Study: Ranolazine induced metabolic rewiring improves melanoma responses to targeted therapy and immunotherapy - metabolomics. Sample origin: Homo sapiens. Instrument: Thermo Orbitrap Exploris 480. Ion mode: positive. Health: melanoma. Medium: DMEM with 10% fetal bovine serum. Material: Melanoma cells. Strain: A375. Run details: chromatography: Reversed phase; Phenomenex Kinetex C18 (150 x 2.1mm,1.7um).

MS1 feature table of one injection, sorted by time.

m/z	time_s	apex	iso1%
255.123	114	8.2e4	-
209.117	114	8.0e4	-
409.183	114	7.8e4	-
351.141	114	7.2e4	-
139.075	114	6.6e4	-
155.143	114	6.0e4	-
439.194	114	4.2e4	-
237.221	114	4.2e4	-
385.184	114	4.2e4	-
269.136	114	5.3e5	11
198.149	114	2.3e5	-
216.159	114	1.8e5	-
262.238	114	1.5e5	-
213.112	114	1.1e5	-
456.126	114	1.1e5	-
97.065	114	9.3e4	-
288.253	114	8.2e4	-
445.277	114	8.1e4	-
123.081	114	7.8e4	-
177.164	114	7.1e4	-
288.181	114	6.9e4	-
351.178	114	6.8e4	-
379.173	114	6.7e4	-
315.180	114	6.6e4	-
179.064	114	5.6e4	-
435.295	114	5.2e4	-
213.185	114	4.9e4	-
151.096	114	4.7e4	-
114.073	115	8.2e5	-
339.141	115	4.7e5	16
327.217	115	2.0e5	-
334.186	115	1.9e5	-
158.190	115	1.6e5	-
227.164	115	1.5e5	-
291.120	115	1.2e5	-
165.091	115	1.2e5	-
272.149	115	1.1e5	-
125.096	115	9.6e4	-
140.068	115	8.1e4	-
286.165	115	6.9e4	-
225.112	115	6.5e4	-
223.133	115	6.4e4	-
346.186	115	5.8e4	-
265.141	115	5.8e4	-
244.227	115	7.8e5	18
260.222	115	5.8e5	-
267.156	115	1.9e5	-
337.162	115	1.5e5	-
299.149	115	1.4e5	-
291.196	115	1.4e5	-
153.091	115	1.3e5	-
171.102	115	1.1e5	-
309.206	115	9.7e4	-
277.105	115	9.0e4	-
482.361	115	7.0e4	-
332.207	115	7.0e4	-
316.176	115	6.7e4	-
205.083	115	6.2e4	-
228.159	115	6.0e4	-
253.143	115	5.8e4	-
152.017	115	4.6e4	-
527.297	115	3.9e4	-
345.227	115	4.8e5	19
229.141	115	3.5e5	-
172.956	115	2.3e5	-
128.107	115	1.5e5	-
199.169	115	1.4e5	-
293.136	115	1.4e5	-
395.204	115	1.0e5	-
226.217	115	8.8e4	-
136.076	115	7.9e4	-
111.081	115	7.4e4	-
313.163	115	7.3e4	-
500.277	115	5.4e4	-
343.174	115	4.4e4	-
207.159	116	2.2e5	-
279.120	116	1.7e5	-
208.131	116	9.8e4	-
390.212	116	5.6e4	-
270.243	116	5.3e4	-
242.211	116	4.7e4	-
186.149	116	3.2e5	-
274.165	116	2.1e5	-
167.107	116	1.6e5	-
211.133	116	1.5e5	-
239.128	116	9.9e4	-
383.168	116	8.6e4	-
239.089	116	8.4e4	-
135.080	116	4.5e4	-
309.227	116	5.8e5	-
331.209	116	5.0e5	18
90.008	116	2.0e5	-
251.125	116	1.5e5	-
195.138	116	1.2e5	-
326.254	116	1.1e5	-
315.264	116	8.9e4	-
395.168	116	7.7e4	-
375.144	116	6.9e4	-
202.144	116	6.8e4	-
387.201	116	5.6e4	-
